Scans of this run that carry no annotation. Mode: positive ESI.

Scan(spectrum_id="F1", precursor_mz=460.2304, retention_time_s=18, peakList=[(98.9786,5.3),(118.0807,100.0),(119.0868,7.3),(134.0499,9.5),(145.0427,6.2),(148.0562,24.9),(148.0835,7.0),(149.0606,5.7),(163.0686,10.1),(175.0695,5.5),(176.0981,5.5),(190.0393,6.2),(227.0289,7.5),(243.1203,6.2),(252.9857,5.7),(322.9675,5.3),(329.0230,5.5),(347.0082,5.5),(365.0880,6.2),(369.0312,6.2),(401.0488,6.8),(440.0908,7.7)])

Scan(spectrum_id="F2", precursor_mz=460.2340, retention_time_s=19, peakList=[(116.0720,5.2),(118.0827,100.0),(132.1013,5.6),(134.0364,5.4),(146.0873,5.7),(147.0638,4.6),(148.0567,21.5),(149.0570,5.2),(150.0714,6.7),(163.0725,44.6),(177.0493,5.7),(183.0459,5.0),(186.9895,5.0),(187.0502,6.3),(261.0448,6.5),(299.1255,4.8),(305.9555,6.1),(311.0300,5.7),(330.0223,5.7),(332.0659,6.1),(342.0470,5.7),(400.1695,4.8)])

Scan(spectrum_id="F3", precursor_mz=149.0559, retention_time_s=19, peakList=[(84.0363,4.4),(100.0026,2.9),(102.0506,11.1),(104.0453,2.1),(105.0261,6.7),(106.0459,2.2),(111.9989,2.5),(112.0806,2.0),(113.0229,2.3),(113.0580,3.2),(120.0229,1.7),(121.0087,2.2),(130.0475,5.1),(130.0940,9.9),(131.0283,2.0),(131.0483,6.4),(133.0230,2.4),(137.0194,2.6),(146.9969,2.3),(149.0552,100.0)])

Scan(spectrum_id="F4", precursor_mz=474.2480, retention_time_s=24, peakList=[(86.0910,26.5),(132.0982,100.0),(133.0995,9.0),(163.0726,33.1)])

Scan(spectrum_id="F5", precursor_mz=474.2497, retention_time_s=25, peakList=[(86.0887,12.9),(132.0978,100.0),(133.1057,4.4),(163.0712,21.0),(164.0725,4.3),(262.1192,4.2)])

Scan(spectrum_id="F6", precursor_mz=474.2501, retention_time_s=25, peakList=[(86.0875,11.3),(132.0975,100.0),(133.0984,15.6),(149.0425,4.2),(163.0698,39.0),(261.1149,5.9)])

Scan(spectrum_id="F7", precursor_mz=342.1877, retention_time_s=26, peakList=[(86.0912,16.4),(105.0274,14.2),(132.0970,60.0),(133.1020,7.9),(163.0728,100.0),(164.0802,6.6),(164.9825,4.3),(165.0506,4.3),(211.0897,5.9),(238.0337,4.3),(340.0604,5.6),(340.1594,6.3)])

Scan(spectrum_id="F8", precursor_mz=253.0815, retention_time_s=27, peakList=[(105.0278,4.8),(117.0575,5.3),(120.0734,7.5),(121.0404,6.3),(126.0477,7.0),(136.0576,7.3),(139.0261,6.5),(139.0507,6.5),(151.0701,5.1),(152.0661,4.6),(152.0865,7.0),(154.0851,5.8),(161.0717,4.4),(194.0695,4.6),(208.1404,6.5),(214.0276,5.3),(222.0805,6.1),(234.0752,5.1),(234.1363,6.3),(235.0654,11.4),(237.0358,6.8),(253.0814,100.0)])

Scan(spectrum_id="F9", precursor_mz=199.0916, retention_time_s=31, peakList=[(110.0624,14.0),(126.0482,28.7),(146.9576,21.0),(152.0289,16.1),(153.0222,24.5),(156.9485,11.2),(157.0385,18.9),(159.0238,22.4),(163.1065,21.0),(165.0589,19.6),(167.0744,20.3),(174.9837,19.6),(180.0605,17.5),(181.0684,17.5),(190.1063,15.4),(191.0328,20.3),(197.0320,18.2),(199.0944,100.0)])

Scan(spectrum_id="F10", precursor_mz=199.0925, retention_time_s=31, peakList=[(85.0255,11.6),(88.0380,21.5),(106.9885,9.3),(132.0979,14.0),(137.0612,10.5),(138.0672,11.6),(139.0334,12.2),(139.0683,12.8),(151.0315,14.5),(152.0694,47.1),(156.0746,16.3),(157.0152,11.6),(162.1174,21.5),(165.0154,14.0),(168.0884,12.8),(180.0436,12.2),(182.0054,13.4),(183.0639,19.8),(187.9671,11.1),(199.0938,100.0)])

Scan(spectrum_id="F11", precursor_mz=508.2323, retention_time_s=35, peakList=[(109.0591,6.8),(120.0777,20.1),(141.0509,6.5),(147.0440,6.8),(149.0336,9.4),(163.0733,8.4),(164.0780,9.1),(166.0835,100.0),(167.0888,18.1),(233.0204,9.7),(233.0762,6.5),(242.0748,6.8),(247.1242,11.3),(267.1667,7.1),(302.9796,6.8),(305.1566,6.8),(337.1033,42.1),(341.0786,9.7),(342.9506,9.7),(350.9677,8.4),(363.1001,7.1),(365.1413,18.8)])

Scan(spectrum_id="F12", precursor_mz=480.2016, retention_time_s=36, peakList=[(120.0771,25.5),(121.0774,6.5),(149.0607,5.1),(166.0843,100.0),(167.0880,11.8)])

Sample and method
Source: Homo sapiens
Acquired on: maXis
Study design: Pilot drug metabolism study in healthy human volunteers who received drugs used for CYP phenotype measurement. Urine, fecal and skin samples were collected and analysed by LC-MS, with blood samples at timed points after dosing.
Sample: material: skin; clinical group: healthy
Title: DrugMetabolism
